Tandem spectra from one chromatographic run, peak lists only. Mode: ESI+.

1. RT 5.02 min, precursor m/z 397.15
strong (>30%): 171.117 173.096 187.112 189.091 199.112 201.091 203.107 213.091 215.107 227.108 229.122 231.102 241.123 245.117 255.101 259.096 259.132 269.117 273.112 287.128 301.107 301.143 305.139 315.122 315.158 319.119 333.134 333.170 337.129 343.155 351.145 361.127 361.165 379.136 379.186 397.147

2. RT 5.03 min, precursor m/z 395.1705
strong (>30%): 157.101 171.117 173.096 199.111 201.091 211.112 215.107 225.128 227.107 229.122 231.101 239.107 243.101 243.138 253.122 257.117 271.097 271.133 285.113 285.149 289.108 299.128 303.124 313.143 317.103 317.139 331.119 331.154 341.139 345.142 349.129 349.167 359.150 377.124 377.162 395.174

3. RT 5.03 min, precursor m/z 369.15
strong (>30%): 83.049 109.065 157.101 159.117 161.096 171.117 173.097 175.076 175.112 185.096 187.112 189.091 199.112 203.070 203.107 213.128 215.108 217.086 217.123 227.107 231.102 231.138 241.123 245.118 259.133 273.112 277.108 277.142 287.128 291.123 305.138 315.122 323.150 333.133 351.143 369.148

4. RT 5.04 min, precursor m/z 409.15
strong (>30%): 345.134 391.134 409.149
medium (5-30%): 157.102 173.096 185.096 201.091 213.128 215.107 227.107 229.122 239.108 241.122 243.102 243.137 253.122 257.118 271.099 271.133 281.117 285.112 285.148 299.128 303.123 313.107 317.139 327.123 327.160 331.118 345.171 349.130 363.145 373.125 373.170 377.126 391.188

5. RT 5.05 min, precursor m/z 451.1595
strong (>30%): 433.144 451.159
medium (5-30%): 211.112 215.107 239.107 241.122 253.122 255.101 267.101 267.136 281.119 281.153 283.133 285.112 295.133 299.127 309.111 313.144 323.127 327.123 341.139 345.134 345.179 359.152 363.190 369.131 369.170 373.128 387.141 387.189 405.154 415.137 415.185 419.134 434.195 447.348

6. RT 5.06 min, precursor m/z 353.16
strong (>30%): 143.086 157.101 159.117 161.096 173.096 187.112 189.091 201.091 201.127 203.107 215.107 217.123 229.087 229.122 243.102 243.138 247.096 247.132 257.117 261.113 261.149 271.133 275.128 289.108 289.143 299.128 307.117 307.154 317.139 335.112 335.150 353.163
medium (5-30%): 145.101 199.112 219.101 275.092

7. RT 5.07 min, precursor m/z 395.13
strong (>30%): 313.143 331.154 359.151 377.163 395.132
medium (5-30%): 157.101 171.117 173.096 183.117 201.091 211.112 215.107 225.128 227.108 229.087 229.121 243.101 253.122 257.117 267.138 271.098 271.132 285.112 285.148 289.108 289.144 299.128 303.124 317.102 317.140 331.118 341.139 349.127 349.165 363.155 377.124

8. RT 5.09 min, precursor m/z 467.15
strong (>30%): 467.147
medium (5-30%): 107.086 109.065 161.096 173.096 177.091 211.112 213.091 227.107 239.106 241.087 241.123 255.101 255.138 269.118 283.132 297.112 311.128 325.145 339.159 343.156 357.133 357.172 367.154 371.150 375.146 385.128 385.169 389.161 403.185 417.119 421.152 431.177 447.349 449.141 449.197

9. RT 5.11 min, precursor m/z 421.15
strong (>30%): 421.149
medium (5-30%): 157.101 173.096 185.097 213.092 223.112 227.108 237.129 239.108 251.145 253.123 255.102 265.122 269.118 269.152 283.133 297.112 297.149 311.128 311.164 315.124 329.138 339.125 339.158 343.119 343.157 357.134 357.171 361.128 375.144 385.120 385.171 389.123 389.172 403.131 403.179

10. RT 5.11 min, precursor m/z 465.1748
strong (>30%): 95.049 107.086 109.065 123.081 125.060 135.081 159.081 167.071 199.112 215.107 227.107 239.108 251.142 265.122 267.102 267.138 281.118 283.096 295.133 313.143 323.129 327.124 341.140 355.154 369.134 383.148 383.189 387.145 401.161 405.157 415.147 419.175 429.151 433.157 447.168 447.348

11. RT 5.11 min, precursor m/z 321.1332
strong (>30%): 187.112 215.107 229.122 257.116 257.153 275.128 275.164 303.124 303.160 321.136
medium (5-30%): 133.101 143.086 145.101 157.102 159.080 159.117 161.096 169.101 171.117 173.096 173.133 175.112 201.091 201.127 211.112 213.128 215.143 229.158 233.117 243.101 243.138 247.132 261.111 285.112 285.148 289.115

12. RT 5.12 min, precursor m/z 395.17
strong (>30%): 157.101 173.096 187.112 199.112 201.091 211.112 215.107 225.128 227.107 229.122 243.102 243.138 253.123 257.117 267.138 271.097 271.133 285.112 285.149 289.107 289.144 299.128 303.123 303.159 313.143 317.103 317.140 331.118 331.155 341.139 349.128 349.166 359.150 377.123 377.162 395.174

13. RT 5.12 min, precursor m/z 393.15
strong (>30%): 157.101 159.081 173.097 183.117 199.112 215.107 225.128 227.107 231.101 241.122 245.117 255.102 255.138 269.118 273.113 283.133 287.128 297.112 301.144 311.127 315.123 329.139 333.138 347.150 357.133 357.167 375.144
medium (5-30%): 171.117 197.133 213.091 223.112 237.129 271.134 297.148 329.176 361.136

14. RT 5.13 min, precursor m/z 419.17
strong (>30%): 419.173
medium (5-30%): 95.049 105.070 107.086 109.065 147.081 157.102 159.081 183.117 185.096 189.091 195.117 211.112 223.112 225.128 227.107 237.128 239.107 239.143 253.123 295.133 299.129 309.148 313.144 327.123 327.160 337.143 341.142 355.156 357.170 359.150 373.128 373.170 383.154 387.153 401.162

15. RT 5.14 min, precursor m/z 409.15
strong (>30%): 345.133 363.144 391.134 409.148
medium (5-30%): 173.096 199.112 211.112 213.128 215.107 225.127 227.107 239.107 241.122 243.101 253.122 257.117 267.137 271.096 271.133 285.112 285.147 287.128 299.127 301.143 303.122 313.107 317.138 327.122 327.159 331.118 345.171 349.129 373.124 373.169 377.124 391.179

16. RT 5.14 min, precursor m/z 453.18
strong (>30%): 109.065 211.112 223.114 227.108 241.124 255.103 255.138 265.123 269.117 283.133 285.113 297.148 311.128 325.144 329.138 339.124 343.157 357.136 371.149 375.146 389.162 417.154 435.167 447.349 453.183
medium (5-30%): 95.049 135.081 143.086 175.076 189.092 229.123 267.138 293.116 347.113 375.106 403.143

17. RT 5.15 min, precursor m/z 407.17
strong (>30%): 325.144 343.155 371.149 389.164 407.172
medium (5-30%): 173.096 183.117 199.112 211.112 213.091 215.107 227.107 229.123 237.128 241.122 253.123 255.101 255.138 265.124 269.118 271.133 283.133 287.128 297.112 297.148 301.107 301.144 311.128 315.124 315.159 329.139 343.119 361.128 361.166 375.155 389.123

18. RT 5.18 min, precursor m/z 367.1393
strong (>30%): 173.096 187.112 215.107 229.122 243.101 243.139 257.118 257.154 261.111 275.129 285.112 285.148 289.108 303.123 303.159 321.133 321.170 331.117 331.155 349.129 349.167 367.138
medium (5-30%): 157.101 159.117 171.117 201.091 203.107 217.122 219.101 229.086 231.138 259.132 271.099 271.131 289.144 335.113

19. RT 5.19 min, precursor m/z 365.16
strong (>30%): 227.107 241.123 255.138 259.133 273.149 283.133 287.128 301.143 319.155 329.138 347.151 365.163
medium (5-30%): 157.101 159.081 171.117 173.097 183.117 185.097 185.133 187.112 199.112 203.106 213.127 215.107 227.143 229.122 231.102 231.138 243.138 245.117 269.117 273.113 301.108 305.143 319.118 347.112

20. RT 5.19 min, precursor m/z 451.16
strong (>30%): 451.158
medium (5-30%): 95.049 119.085 159.080 173.096 197.096 211.111 225.127 227.107 239.107 241.122 253.123 255.101 265.121 267.137 281.116 283.132 295.132 299.126 309.148 327.122 341.138 345.135 355.116 355.155 359.150 369.132 369.174 387.140 405.151 415.128 415.177 419.131 433.143 433.193 447.347

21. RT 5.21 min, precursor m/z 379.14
strong (>30%): 315.123 315.160 343.156 361.169 379.139
medium (5-30%): 157.101 159.117 171.117 173.097 185.096 199.112 211.112 213.091 227.107 229.122 231.102 241.122 243.137 245.116 255.102 255.138 269.118 269.152 271.134 273.114 283.134 287.129 297.113 297.149 301.109 301.144 319.119 333.134 333.170 343.118 361.130

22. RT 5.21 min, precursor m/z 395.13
strong (>30%): 313.143 331.154 359.150 377.161 395.132
medium (5-30%): 145.101 157.101 173.096 187.111 197.097 201.091 211.112 215.107 225.127 227.108 229.123 231.102 243.101 243.138 253.124 257.118 271.099 271.132 285.112 285.148 289.107 299.128 303.123 317.102 317.140 331.118 341.139 345.136 349.129 349.166 377.122

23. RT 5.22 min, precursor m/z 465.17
strong (>30%): 83.049 109.065 125.060 159.081 161.096 163.076 173.096 185.096 211.113 215.108 227.107 229.123 231.101 239.107 253.122 257.118 267.138 279.138 281.117 295.132 309.112 313.143 323.128 341.140 355.155 369.134 383.146 387.145 401.161 405.157 411.181 419.172 429.150 433.156 447.167 447.348

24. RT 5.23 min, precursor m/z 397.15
strong (>30%): 173.096 187.113 189.091 199.112 203.107 215.107 227.107 231.102 241.123 245.116 255.101 255.139 259.096 269.117 273.112 287.128 291.123 301.107 301.143 305.139 315.123 315.159 319.118 333.133 333.170 337.129 347.113 351.144 361.128 361.166 379.135 379.186 397.148
medium (5-30%): 213.092 229.122 259.134

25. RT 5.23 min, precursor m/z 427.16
strong (>30%): 109.065 159.081 173.096 175.076 201.091 203.107 211.112 215.107 227.107 229.122 241.123 243.101 245.118 247.097 257.118 259.133 271.097 275.128 285.112 285.148 289.108 299.128 303.123 313.106 317.103 317.139 327.122 331.118 331.155 345.133 349.129 359.113 363.145 377.123 391.135 409.147

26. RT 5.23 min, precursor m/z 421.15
strong (>30%): 421.149
medium (5-30%): 109.065 157.102 159.081 197.132 209.132 223.114 225.128 227.107 241.123 251.106 253.123 255.101 255.139 269.118 269.152 283.134 297.116 297.149 311.129 315.124 315.157 325.144 329.139 339.124 339.161 343.122 343.153 357.133 357.173 375.144 375.184 385.169 389.126 403.139 403.186

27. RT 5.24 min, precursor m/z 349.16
strong (>30%): 157.101 159.117 171.117 173.096 183.117 187.112 197.133 199.112 201.091 211.112 213.128 215.107 225.128 229.122 239.144 243.101 243.138 257.117 257.154 271.098 271.132 285.112 285.149 289.145 303.123 303.159 313.144 317.111 331.118 331.156
medium (5-30%): 159.081 201.129 203.107 225.093 267.138 275.129

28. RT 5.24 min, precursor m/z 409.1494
strong (>30%): 391.135 409.149
medium (5-30%): 157.102 171.117 185.096 199.111 211.112 215.107 225.128 227.107 229.122 231.100 239.107 243.138 257.117 267.103 267.138 271.097 271.133 285.112 285.148 299.128 303.124 313.107 313.143 317.139 327.123 327.160 331.118 345.134 345.171 363.145 373.123 373.169 377.127 391.187

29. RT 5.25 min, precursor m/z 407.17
strong (>30%): 343.155 371.150 389.164 407.173
medium (5-30%): 157.101 173.096 183.117 185.096 199.113 211.112 213.091 215.107 225.128 227.107 241.122 255.138 265.123 269.118 283.133 287.128 297.112 297.148 301.108 301.144 311.128 315.123 315.160 325.144 329.140 343.118 347.151 353.139 361.135 361.167 375.151 389.123

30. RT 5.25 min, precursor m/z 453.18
strong (>30%): 269.117 283.133 311.127 315.123 329.138 343.155 357.134 371.149 375.146 389.159 435.163 447.346 453.185
medium (5-30%): 109.065 123.081 135.081 159.081 163.076 199.112 203.107 223.112 241.086 253.122 255.102 255.138 257.118 271.133 283.097 285.113 287.128 297.113 325.143 339.123 403.141 417.152 421.154

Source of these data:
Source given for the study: environmental samples
Acquired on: Q Exactive
Study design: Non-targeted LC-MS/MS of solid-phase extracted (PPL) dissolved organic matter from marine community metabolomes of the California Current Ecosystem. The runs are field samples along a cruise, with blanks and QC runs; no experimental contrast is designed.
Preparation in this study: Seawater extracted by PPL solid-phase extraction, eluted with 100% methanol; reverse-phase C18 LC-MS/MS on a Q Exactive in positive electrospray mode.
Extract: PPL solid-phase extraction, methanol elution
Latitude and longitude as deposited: 34.85 N, 121.48 W
Method: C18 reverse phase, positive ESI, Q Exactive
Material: seawater dissolved organic matter
Title: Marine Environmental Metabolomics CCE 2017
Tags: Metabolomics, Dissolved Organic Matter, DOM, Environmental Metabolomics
